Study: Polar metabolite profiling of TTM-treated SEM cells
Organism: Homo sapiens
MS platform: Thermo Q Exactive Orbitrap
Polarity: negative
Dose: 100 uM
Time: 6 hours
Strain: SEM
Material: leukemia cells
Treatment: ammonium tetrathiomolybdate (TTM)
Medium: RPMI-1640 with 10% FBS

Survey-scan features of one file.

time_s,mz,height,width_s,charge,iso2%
698,245.010,1.2e6,13,-,-
698,276.072,9.0e5,16,-,-
698,200.952,8.8e5,15,-,-
698,340.981,8.5e5,19,-,-
698,396.046,8.0e5,14,-,-
698,443.013,5.1e5,16,-,-
698,205.016,4.2e5,19,-,-
698,144.945,4.1e5,19,-,-
698,611.145,3.3e5,16,-,-
698,411.039,3.0e5,14,-,-
698,413.002,2.2e5,11,-,-
699,322.971,2.8e6,14,1,-
699,290.947,2.0e6,14,1,17
699,367.032,9.8e5,15,-,-
699,418.959,9.6e5,13,-,-
699,321.007,6.4e5,29,-,-
699,301.056,5.8e5,22,-,-
699,180.023,4.2e5,23,-,-
699,300.075,3.2e5,27,-,-
699,160.030,2.9e5,12,-,-
699,424.053,2.4e5,23,-,-
699,404.083,2.4e5,65,-,-
699,130.965,2.2e5,12,-,-
699,304.011,2.1e5,29,-,-
700,203.983,1.3e6,15,-,-
700,131.998,1.1e6,15,-,-
700,114.984,6.7e5,13,-,-
700,89.011,6.3e5,14,-,-
700,410.989,5.3e5,12,-,-
702,241.994,5.2e5,15,-,-
702,388.948,4.0e5,13,-,-
702,292.960,3.1e5,12,-,-
702,588.074,3.1e5,14,-,-
702,494.077,2.7e5,28,-,-
702,129.038,2.5e5,90,-,-
702,305.061,2.2e5,9,-,-
703,299.916,3.2e6,15,1,-
703,221.938,3.0e6,19,-,-
703,300.913,2.5e6,15,-,-
703,226.932,2.1e6,15,-,-
703,376.894,1.1e6,18,-,-
703,149.954,9.1e5,16,-,-
703,166.975,5.6e5,11,-,-
703,186.969,4.2e5,14,-,-
703,333.082,3.0e5,25,-,-
703,199.990,2.5e5,9,-,-
704,282.956,4.9e5,16,-,-
704,188.020,2.3e5,12,-,-
705,362.992,1.1e6,205,1,-
705,110.970,8.8e5,39,-,-
705,236.041,6.5e5,19,-,-
705,504.928,6.3e5,22,-,-
705,402.994,5.7e5,20,-,-
705,310.971,4.7e5,18,-,-
705,338.072,2.7e5,23,-,-
705,216.939,2.2e5,13,-,-
706,200.965,1.1e6,36,-,-
706,594.925,7.0e5,13,-,-
706,288.036,5.9e5,22,-,-
706,251.961,5.8e5,13,-,-
706,186.964,3.5e5,23,-,-
707,88.965,4.5e5,22,-,-
707,185.009,3.3e5,21,-,-
707,240.998,2.4e5,13,-,-
707,229.976,2.2e5,129,-,-
707,405.047,2.0e5,15,-,-
709,115.003,3.1e6,5,-,-
709,425.093,5.3e5,16,-,-
709,507.079,4.9e5,14,-,-
709,447.077,2.9e5,39,-,-
709,150.959,2.4e5,14,-,-
709,140.983,2.4e5,16,-,-
709,314.005,2.0e5,23,-,-
709,349.903,2.0e5,28,-,-
711,209.975,1.0e6,27,-,-
711,363.093,5.6e5,13,-,-
711,264.035,3.9e5,20,-,-
711,392.083,3.1e5,28,-,-
711,281.996,2.9e5,28,-,-
711,453.087,2.7e5,8,-,-
711,231.050,2.7e5,19,-,-
711,211.971,2.5e5,26,-,-
711,247.057,2.5e5,11,-,-
711,297.046,2.3e5,34,-,-
711,261.072,2.3e5,14,-,-
711,124.003,2.0e5,13,-,-
712,205.035,3.1e6,40,-,-
712,313.003,2.5e6,40,-,-
712,138.970,2.3e6,13,-,-
712,282.993,9.2e5,40,-,-
712,278.051,8.7e5,22,-,-
712,233.049,8.3e5,16,1,-
712,235.009,3.5e5,19,-,-
712,71.014,2.8e5,42,-,-
713,243.050,4.0e5,23,-,-
713,191.010,3.9e5,18,-,-
713,260.992,2.2e5,87,-,-
713,159.066,2.0e5,62,-,-
715,214.035,8.3e5,18,-,-
715,170.993,3.9e5,12,-,-
715,303.072,2.3e5,46,-,-
715,191.027,2.0e5,11,-,-
716,312.007,7.2e5,41,-,-
716,287.953,5.9e5,31,-,-
716,442.016,4.8e5,18,-,-
716,186.004,4.1e5,18,-,-
717,270.938,6.4e5,32,-,-
717,196.025,3.3e5,32,-,-
717,328.979,3.3e5,12,-,-
717,269.040,2.6e5,26,-,-
717,370.078,2.2e5,21,-,-
717,252.044,2.0e5,9,-,-
718,96.960,2.7e6,13,-,-
718,380.083,1.2e6,19,-,-
718,106.041,6.0e5,6,-,-
718,208.937,4.2e5,13,-,-
718,216.909,3.6e5,9,-,-
718,118.942,3.5e5,14,-,-
718,194.927,2.1e5,6,-,-
719,128.035,2.9e6,141,-,-
719,322.077,2.9e5,20,-,-
720,366.927,4.7e5,28,-,-
720,287.004,4.5e5,11,-,-
720,336.093,3.0e5,20,-,-
722,272.040,3.2e6,15,1,-
722,288.949,2.3e6,31,-,-
722,318.046,1.6e6,18,1,-
722,198.004,1.2e6,40,-,-
722,174.040,7.9e5,16,-,-
722,234.025,6.7e5,14,-,-
722,274.056,4.2e5,33,-,-
722,246.061,2.1e5,32,-,-
722,394.991,2.1e5,38,-,-
722,362.072,2.0e5,54,-,-
723,271.009,3.1e6,16,1,-
723,131.035,1.4e6,19,-,-
723,311.004,9.2e5,15,-,-
723,279.053,6.4e5,6,-,-
723,189.040,4.3e5,18,-,-
723,319.066,3.2e5,55,-,-
723,246.025,2.1e5,15,-,-
723,316.067,2.1e5,33,-,-
724,481.976,2.1e6,20,1,-
724,289.949,2.8e5,35,-,-
724,275.022,2.7e5,18,-,-
724,228.014,2.3e5,7,-,-
724,327.056,1.9e5,13,-,-
725,85.029,5.9e5,25,-,-
725,160.061,3.7e5,12,-,-
725,142.051,2.6e5,42,-,-
725,130.022,1.9e5,21,-,-
725,256.046,1.9e5,92,-,-
726,249.044,3.4e6,14,1,-
726,338.988,1.9e6,24,-,-
726,247.045,6.1e5,48,-,-
726,290.967,3.3e5,18,-,-
726,270.010,3.2e5,11,-,-
726,251.469,3.1e5,16,-,-
726,204.023,3.0e5,15,-,-
726,139.003,2.7e5,111,-,-
726,259.009,2.5e5,36,-,-
726,248.054,2.5e5,11,-,-
726,344.062,2.4e5,96,-,-
726,109.029,2.2e5,27,-,-
726,334.041,2.1e5,14,-,-
727,244.046,3.1e6,14,1,-
727,168.984,4.0e5,197,-,-
727,226.035,3.0e5,38,-,-
729,366.067,7.1e5,15,-,-
729,106.041,4.8e5,11,-,-
729,329.062,3.1e5,19,-,-
729,197.976,2.6e5,9,-,-
729,210.004,2.5e5,19,-,-
729,183.012,2.0e5,14,-,-
730,110.024,5.4e5,45,-,-
730,208.018,2.2e5,33,-,-
730,302.996,2.0e5,11,-,-
731,191.028,4.6e5,21,-,-
731,206.038,3.3e5,18,-,-
731,185.081,2.0e5,394,-,-
732,197.996,2.1e5,9,-,-
733,111.008,3.3e6,28,-,-
733,233.010,2.5e6,5,-,-
733,279.052,8.5e5,8,-,-
733,277.019,7.6e5,28,-,-
733,353.053,7.1e5,5,-,-
733,323.042,5.3e5,8,-,-
733,257.981,4.6e5,5,-,-
733,321.026,4.4e5,5,-,-
733,277.056,3.3e5,71,-,-
733,604.069,2.0e5,13,-,-
734,235.045,2.2e6,22,1,-
734,263.040,1.0e6,81,-,-
734,294.993,1.0e6,28,-,-
734,310.988,3.9e5,25,-,-
734,98.967,2.4e5,47,-,-
736,197.009,2.2e6,19,1,-
736,184.025,8.4e5,73,-,-
736,372.970,5.0e5,29,-,-
736,197.995,3.2e5,11,-,-
